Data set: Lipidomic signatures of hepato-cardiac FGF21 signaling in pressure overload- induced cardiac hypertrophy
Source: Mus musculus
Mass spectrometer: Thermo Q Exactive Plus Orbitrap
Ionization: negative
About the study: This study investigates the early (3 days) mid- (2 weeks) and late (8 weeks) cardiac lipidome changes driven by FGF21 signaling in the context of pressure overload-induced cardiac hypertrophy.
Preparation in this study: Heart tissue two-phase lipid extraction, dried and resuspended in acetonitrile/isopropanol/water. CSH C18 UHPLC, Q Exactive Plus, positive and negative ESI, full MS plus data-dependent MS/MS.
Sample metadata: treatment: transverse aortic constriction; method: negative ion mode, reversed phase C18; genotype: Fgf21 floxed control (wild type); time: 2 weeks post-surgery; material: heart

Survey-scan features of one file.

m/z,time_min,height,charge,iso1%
160.891,7.39,8.1e4,-,-
485.025,7.39,7.1e4,-,-
255.026,7.40,9.2e4,-,-
675.047,7.40,7.7e4,-,-
845.449,7.40,7.6e4,-,-
721.069,7.40,7.1e4,-,-
537.018,7.40,6.9e4,-,-
467.034,7.40,6.6e4,-,-
483.045,7.40,6.5e4,-,-
373.011,7.42,1.3e5,-,-
212.997,7.42,1.0e5,-,-
697.502,7.42,9.9e4,-,-
447.028,7.42,9.9e4,-,-
507.028,7.42,8.8e4,-,-
575.053,7.42,8.1e4,-,-
569.025,7.42,7.8e4,-,-
595.023,7.42,7.4e4,-,-
688.493,7.43,2.8e5,1,37
188.997,7.43,1.3e5,-,-
383.016,7.43,1.3e5,-,-
487.021,7.43,1.2e5,-,-
220.887,7.43,1.0e5,-,-
281.006,7.43,8.1e4,-,-
391.003,7.43,8.0e4,-,-
653.045,7.43,7.6e4,-,-
603.048,7.43,7.5e4,-,-
467.015,7.43,7.4e4,-,-
332.999,7.43,7.1e4,-,-
633.037,7.43,7.1e4,-,-
607.022,7.43,6.5e4,-,-
639.048,7.43,6.5e4,-,-
171.019,7.43,6.4e4,-,-
204.989,7.45,8.6e4,-,-
176.997,7.45,8.6e4,-,-
792.555,7.45,8.3e4,-,-
583.040,7.45,8.2e4,-,-
619.021,7.45,6.8e4,-,-
708.498,7.46,3.2e5,1,36
696.498,7.46,2.4e5,-,-
170.986,7.46,1.8e5,-,-
978.508,7.46,1.5e5,1,55
777.549,7.46,1.4e5,-,-
295.001,7.46,7.9e4,-,-
159.893,7.46,7.8e4,-,-
451.003,7.46,7.1e4,-,-
411.010,7.46,6.8e4,-,-
822.440,7.48,1.4e5,-,-
805.524,7.48,1.0e5,-,-
206.988,7.48,9.3e4,-,-
283.001,7.48,9.2e4,-,-
369.000,7.48,8.6e4,-,-
770.514,7.48,8.4e4,-,-
525.019,7.48,7.7e4,-,-
525.056,7.48,7.7e4,-,-
164.996,7.48,7.1e4,-,-
838.552,7.50,3.0e5,-,-
561.037,7.50,1.1e5,-,-
323.014,7.50,9.8e4,-,-
743.529,7.50,9.6e4,-,-
230.988,7.50,9.1e4,-,-
399.011,7.50,8.8e4,-,-
1013.507,7.50,7.9e4,-,-
162.998,7.50,7.9e4,-,-
385.012,7.50,7.7e4,-,-
223.019,7.50,7.4e4,-,-
679.060,7.50,6.8e4,-,-
567.029,7.50,6.4e4,-,-
976.508,7.51,1.4e5,-,-
823.569,7.51,9.4e4,-,-
661.032,7.51,8.5e4,-,-
477.019,7.51,7.6e4,-,-
207.004,7.51,7.2e4,-,-
331.023,7.51,7.0e4,-,-
418.997,7.51,6.5e4,-,-
415.022,7.52,1.1e5,-,-
818.550,7.52,8.6e4,-,-
611.034,7.52,8.5e4,-,-
868.588,7.52,7.9e4,-,-
495.029,7.52,7.6e4,-,-
768.557,7.53,3.2e5,1,54
241.010,7.53,1.2e5,-,-
609.039,7.53,9.1e4,-,-
245.004,7.53,8.9e4,-,-
515.015,7.53,7.8e4,-,-
389.007,7.53,7.4e4,-,-
277.011,7.53,7.1e4,-,-
703.042,7.53,6.9e4,-,-
882.528,7.53,6.6e4,-,-
942.555,7.54,1.8e5,1,62
417.018,7.54,8.6e4,-,-
190.993,7.54,7.5e4,-,-
820.545,7.54,6.6e4,-,-
401.043,7.54,6.6e4,-,-
187.106,7.54,6.5e4,-,-
575.035,7.54,6.4e4,-,-
186.998,7.56,1.2e5,-,-
463.023,7.56,9.1e4,-,-
397.031,7.56,8.1e4,-,-
597.019,7.56,7.9e4,-,-
643.041,7.56,7.6e4,-,-
183.006,7.56,7.6e4,-,-
252.991,7.56,6.9e4,-,-
822.568,7.57,1.6e5,-,-
152.996,7.57,1.1e5,-,-
405.018,7.57,9.7e4,-,-
1478.023,7.57,9.7e4,1,88
171.006,7.57,7.6e4,-,-
274.996,7.57,7.0e4,-,-
641.045,7.57,6.7e4,-,-
605.044,7.57,6.5e4,-,-
948.471,7.58,2.7e5,-,-
977.507,7.58,2.5e5,-,-
291.007,7.58,1.3e5,-,-
222.884,7.58,1.0e5,-,-
497.025,7.58,9.4e4,-,-
551.034,7.58,9.0e4,-,-
896.564,7.58,8.0e4,-,-
297.163,7.58,7.8e4,-,-
543.047,7.58,7.3e4,-,-
950.475,7.58,6.7e4,-,-
433.012,7.59,8.9e4,-,-
369.036,7.59,7.8e4,-,-
266.990,7.59,6.4e4,-,-
212.997,7.60,9.4e4,-,-
465.018,7.60,9.1e4,-,-
300.992,7.60,8.3e4,-,-
455.015,7.60,7.7e4,-,-
535.022,7.60,7.0e4,-,-
839.554,7.60,6.5e4,-,-
887.438,7.62,3.6e5,-,-
734.514,7.62,2.1e5,1,37
949.474,7.62,1.9e5,-,-
886.439,7.62,1.2e5,-,-
469.030,7.62,1.0e5,-,-
529.031,7.62,1.0e5,-,-
742.521,7.62,9.0e4,-,-
904.609,7.62,7.7e4,1,81
515.052,7.62,7.6e4,-,-
357.000,7.62,7.3e4,-,-
517.031,7.62,6.5e4,-,-
509.045,7.62,6.5e4,-,-
890.593,7.63,4.0e5,1,51
874.562,7.63,1.3e5,-,-
571.041,7.63,7.8e4,-,-
336.993,7.63,7.2e4,-,-
557.025,7.63,7.2e4,-,-
377.025,7.63,7.1e4,-,-
625.050,7.63,6.9e4,-,-
223.019,7.63,6.6e4,-,-
984.514,7.64,8.8e4,-,-
633.037,7.64,7.3e4,-,-
391.003,7.64,7.0e4,-,-
483.046,7.64,6.9e4,-,-
355.021,7.66,1.3e5,-,-
387.027,7.66,1.2e5,-,-
333.019,7.66,9.9e4,-,-
435.008,7.66,8.0e4,-,-
209.004,7.66,7.9e4,-,-
451.039,7.66,7.9e4,-,-
185.002,7.66,7.8e4,-,-
423.008,7.66,7.5e4,-,-
665.044,7.66,7.1e4,-,-
233.004,7.67,1.2e5,-,-
509.024,7.67,7.3e4,-,-
985.512,7.68,1.4e5,1,64
259.001,7.68,1.2e5,-,-
212.997,7.68,9.8e4,-,-
319.003,7.68,8.5e4,-,-
875.565,7.68,7.3e4,-,-
284.997,7.68,7.0e4,-,-
238.995,7.68,6.9e4,-,-
851.565,7.70,2.4e5,-,-
337.030,7.70,1.0e5,-,-
437.024,7.70,9.9e4,-,-
950.559,7.70,9.1e4,-,-
173.925,7.70,8.9e4,-,-
365.025,7.70,8.6e4,-,-
200.118,7.70,8.5e4,-,-
289.012,7.70,7.6e4,-,-
154.991,7.70,7.2e4,-,-
449.024,7.70,6.5e4,-,-
776.562,7.71,1.0e5,-,-
152.996,7.71,9.8e4,-,-
180.988,7.71,9.3e4,-,-
267.006,7.71,8.4e4,-,-
264.991,7.71,7.6e4,-,-
173.002,7.71,6.9e4,-,-
435.028,7.71,6.7e4,-,-
427.021,7.72,8.8e4,-,-
453.019,7.72,7.4e4,-,-
792.557,7.74,2.3e5,1,58
192.988,7.74,1.1e5,-,-
262.995,7.74,9.5e4,-,-
273.017,7.74,9.5e4,-,-
248.999,7.74,8.5e4,-,-
519.027,7.74,8.0e4,-,-
240.991,7.74,6.7e4,-,-
742.541,7.75,2.0e5,-,-
819.538,7.75,1.2e5,-,-
479.034,7.75,9.2e4,-,-
